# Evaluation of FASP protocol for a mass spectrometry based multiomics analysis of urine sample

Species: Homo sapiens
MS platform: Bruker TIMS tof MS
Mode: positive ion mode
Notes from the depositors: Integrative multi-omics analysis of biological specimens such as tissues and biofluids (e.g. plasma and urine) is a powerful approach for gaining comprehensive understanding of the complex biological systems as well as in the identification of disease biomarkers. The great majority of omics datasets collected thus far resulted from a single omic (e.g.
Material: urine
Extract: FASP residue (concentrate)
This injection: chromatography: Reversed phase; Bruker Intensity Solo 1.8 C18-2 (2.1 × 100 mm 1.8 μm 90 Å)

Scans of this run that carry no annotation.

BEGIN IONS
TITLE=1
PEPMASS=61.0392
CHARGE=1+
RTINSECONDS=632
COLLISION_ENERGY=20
41.0229 100
57.4494 100
END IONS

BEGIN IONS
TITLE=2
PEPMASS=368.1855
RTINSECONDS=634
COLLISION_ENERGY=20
43.0180 56
45.0323 48
55.0536 65
57.0702 46
60.0790 68
67.0528 36
69.0342 46
85.0277 100
161.1296 35
180.0690 46
189.1656 36
235.1423 36
275.1631 40
307.1158 36
END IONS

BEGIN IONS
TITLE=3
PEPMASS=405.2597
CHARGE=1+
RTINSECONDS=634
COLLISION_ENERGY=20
123.0409 70
129.1252 72
131.0858 62
139.1104 56
147.1149 60
183.1135 82
184.1196 53
185.1303 72
193.0990 56
227.1383 55
276.0766 56
342.2029 58
352.2283 70
369.2385 100
END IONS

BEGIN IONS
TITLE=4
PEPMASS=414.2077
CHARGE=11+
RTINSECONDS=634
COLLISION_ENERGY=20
43.0538 11
55.0538 15
57.0700 5
103.0784 6
136.9249 5
179.0827 5
183.0816 5
203.1778 5
237.1431 5
238.1778 100
239.1565 6
239.1808 11
240.1843 5
416.2020 15
END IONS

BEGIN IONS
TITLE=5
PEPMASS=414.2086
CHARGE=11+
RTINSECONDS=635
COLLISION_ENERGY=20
41.0412 4
43.0175 8
45.0338 4
57.0688 11
74.0300 4
123.0667 4
139.0610 7
158.0798 4
203.1421 3
238.1784 100
239.1819 16
268.8077 5
416.2001 7
1228.9105 5
END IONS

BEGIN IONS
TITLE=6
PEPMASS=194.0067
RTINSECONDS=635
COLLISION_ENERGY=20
42.0335 11
43.0536 18
45.0321 28
99.3377 4
105.9839 15
108.0029 15
109.0118 18
116.4738 4
122.0053 32
135.0443 15
136.0197 26
165.9769 29
167.9909 15
194.0071 100
END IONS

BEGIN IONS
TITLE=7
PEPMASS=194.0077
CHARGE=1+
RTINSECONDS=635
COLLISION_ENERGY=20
43.0239 19
44.9784 11
53.0381 15
57.9868 13
58.9948 35
79.0510 17
108.0018 15
109.0099 14
122.0030 10
123.0004 11
136.0188 16
167.9909 11
176.0696 15
194.0063 100
END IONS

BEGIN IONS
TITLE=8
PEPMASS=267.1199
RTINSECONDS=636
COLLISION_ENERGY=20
40.9614 39
43.0172 72
45.0326 44
55.0538 76
56.0217 38
56.9646 35
145.1001 39
147.0419 98
151.0387 37
205.1207 62
207.0983 93
209.1152 100
223.1321 43
249.1077 93
END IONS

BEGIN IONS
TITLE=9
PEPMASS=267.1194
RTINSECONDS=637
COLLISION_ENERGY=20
41.0379 24
43.0539 38
45.0331 25
55.0183 31
57.0332 15
57.0709 16
67.0534 24
73.0289 15
119.0459 15
147.0421 16
147.0783 17
207.0997 19
209.1170 100
223.0838 16
END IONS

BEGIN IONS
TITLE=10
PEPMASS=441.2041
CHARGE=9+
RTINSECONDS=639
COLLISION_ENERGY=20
45.0324 47
45.0395 14
57.0693 15
61.0410 13
93.0715 17
105.0684 13
121.1002 13
217.0272 21
245.0789 13
247.1636 14
265.1751 100
266.1787 25
352.2089 14
441.2000 30
END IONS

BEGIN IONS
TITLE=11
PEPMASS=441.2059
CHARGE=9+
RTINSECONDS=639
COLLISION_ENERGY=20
45.0343 20
57.0696 35
122.0676 15
164.1047 12
217.0261 19
247.1919 13
265.1763 100
266.1778 13
315.1805 20
316.1883 12
340.3004 15
401.0922 12
441.2040 21
443.2082 13
END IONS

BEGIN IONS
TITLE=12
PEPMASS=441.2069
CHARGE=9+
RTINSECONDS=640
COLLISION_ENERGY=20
45.0330 46
57.0689 11
82.0642 14
107.0629 11
122.0688 13
158.0146 12
187.8407 15
227.1263 15
247.1642 31
265.1771 100
267.2274 14
271.0974 11
391.0990 11
441.2031 33
END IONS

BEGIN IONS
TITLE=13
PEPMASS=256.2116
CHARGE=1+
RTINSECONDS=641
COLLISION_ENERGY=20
55.0544 70
57.0695 62
67.0538 92
109.1001 90
117.0671 64
119.0856 76
131.0840 71
145.1000 70
155.0830 72
157.0992 83
173.1312 66
185.1344 80
199.1459 85
256.2126 100
END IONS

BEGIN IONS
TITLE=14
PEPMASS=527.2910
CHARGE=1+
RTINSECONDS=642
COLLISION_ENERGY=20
61.0392 100
135.1143 10
141.0168 6
159.1147 10
173.1305 9
199.1455 8
213.1619 7
215.1774 7
255.2090 43
273.2181 46
274.2215 8
291.2280 30
351.2605 7
431.2402 18
END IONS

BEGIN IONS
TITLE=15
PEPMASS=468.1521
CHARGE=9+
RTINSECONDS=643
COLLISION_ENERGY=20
133.1003 8
147.1161 11
159.1145 11
173.1306 11
199.1467 8
215.1769 10
216.1814 8
255.2077 61
256.2115 20
273.2184 62
274.2233 12
291.1171 100
291.2294 7
292.1210 22
END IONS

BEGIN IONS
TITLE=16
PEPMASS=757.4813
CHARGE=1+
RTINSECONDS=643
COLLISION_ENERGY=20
124.9994 7
184.0716 95
215.1775 19
255.2078 100
256.2099 19
273.2186 79
291.2292 43
292.2292 7
431.2393 46
432.2433 9
449.2504 11
467.2606 10
581.4482 21
582.4565 15
END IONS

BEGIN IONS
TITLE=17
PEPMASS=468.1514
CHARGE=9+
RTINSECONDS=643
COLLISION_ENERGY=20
133.0992 6
145.0995 5
147.1151 9
159.1149 11
173.1318 6
199.1455 6
215.1777 16
255.2085 69
256.2113 14
273.2197 37
274.2213 13
291.1170 100
291.2288 8
292.1204 17
END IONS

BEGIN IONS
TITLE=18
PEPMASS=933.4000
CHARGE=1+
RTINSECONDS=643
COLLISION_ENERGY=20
255.2100 5
273.1074 2
273.2200 10
291.1165 74
291.2300 3
292.1198 6
449.2492 2
467.1464 100
467.2600 2
468.1496 12
468.2585 4
469.1501 3
488.2476 2
931.6755 3
END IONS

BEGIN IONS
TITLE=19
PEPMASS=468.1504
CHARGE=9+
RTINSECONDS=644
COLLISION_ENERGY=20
121.0987 6
133.0997 5
159.1166 6
173.1316 6
185.1305 6
199.1452 6
213.1606 6
215.1781 15
255.2085 56
256.2126 13
273.2193 39
274.2225 14
291.1181 100
292.1205 16
END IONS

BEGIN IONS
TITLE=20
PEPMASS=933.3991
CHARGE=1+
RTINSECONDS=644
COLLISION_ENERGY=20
199.0193 3
255.2067 11
273.2216 3
274.2206 4
291.1178 68
291.2294 6
292.1207 13
431.2395 7
467.1476 100
467.2601 10
468.1506 21
469.1556 4
581.4489 3
757.4981 3
END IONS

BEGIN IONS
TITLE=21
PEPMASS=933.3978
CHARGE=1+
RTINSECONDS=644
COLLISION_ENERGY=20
255.2093 2
256.2128 3
273.2191 7
291.1169 95
292.1210 11
311.2150 3
431.2391 5
467.1479 100
467.2620 3
468.1517 22
468.2549 3
469.1526 4
487.2493 3
581.3221 2
END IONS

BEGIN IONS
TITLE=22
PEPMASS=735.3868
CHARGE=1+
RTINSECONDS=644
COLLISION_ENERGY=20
209.1147 100
210.1176 8
251.1246 100
252.1279 14
253.1349 2
255.2073 4
269.1354 25
270.1382 6
271.1385 4
291.2286 2
431.2379 3
END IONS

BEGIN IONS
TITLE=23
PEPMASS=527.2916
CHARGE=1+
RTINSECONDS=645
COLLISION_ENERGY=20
61.0393 100
105.0690 7
135.1171 5
147.1149 10
187.1459 6
199.1459 11
215.1779 11
255.2089 51
256.2112 8
273.2185 46
274.2225 12
291.2281 18
431.2391 13
432.2454 6
END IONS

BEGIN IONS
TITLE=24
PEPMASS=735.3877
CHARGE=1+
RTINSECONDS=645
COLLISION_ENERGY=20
209.1151 100
210.1177 11
223.1299 3
251.1251 77
252.1281 16
255.2079 12
256.2132 3
269.1358 36
270.1379 5
431.2359 4
END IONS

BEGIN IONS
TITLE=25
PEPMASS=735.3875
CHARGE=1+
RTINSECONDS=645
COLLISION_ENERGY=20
184.0696 4
209.1153 91
210.1180 16
211.1230 2
251.1253 100
252.1291 11
255.2081 11
269.1360 23
270.1368 5
431.2407 4
655.6385 2
733.4509 2
END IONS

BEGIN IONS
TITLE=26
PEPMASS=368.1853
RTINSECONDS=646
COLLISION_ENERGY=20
41.0439 44
67.0531 55
77.0367 44
83.0828 36
86.0263 41
178.0818 47
184.1029 38
193.1163 44
199.0185 100
210.0585 40
211.1099 54
219.1320 39
306.1714 42
324.1952 40
END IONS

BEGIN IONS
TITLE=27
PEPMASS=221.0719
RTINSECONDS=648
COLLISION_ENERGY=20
41.0391 12
57.0698 15
59.0483 12
65.0391 12
71.0481 21
93.0704 9
109.0097 15
121.1004 19
135.0092 10
139.0367 11
150.0355 10
161.0945 14
177.0459 22
221.0734 100
END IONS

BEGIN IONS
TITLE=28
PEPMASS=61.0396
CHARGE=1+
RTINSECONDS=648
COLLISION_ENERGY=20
45.0194 100
51.9992 21
END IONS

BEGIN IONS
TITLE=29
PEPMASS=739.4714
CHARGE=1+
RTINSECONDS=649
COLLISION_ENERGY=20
119.0838 6
147.1170 7
173.1319 12
185.1310 8
199.1476 7
215.1847 7
255.2090 63
256.2119 15
273.2186 26
274.2219 12
431.2386 100
432.2435 24
433.2445 7
485.7179 6
END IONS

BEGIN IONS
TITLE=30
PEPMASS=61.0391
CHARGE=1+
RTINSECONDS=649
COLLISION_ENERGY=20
44.0129 100
END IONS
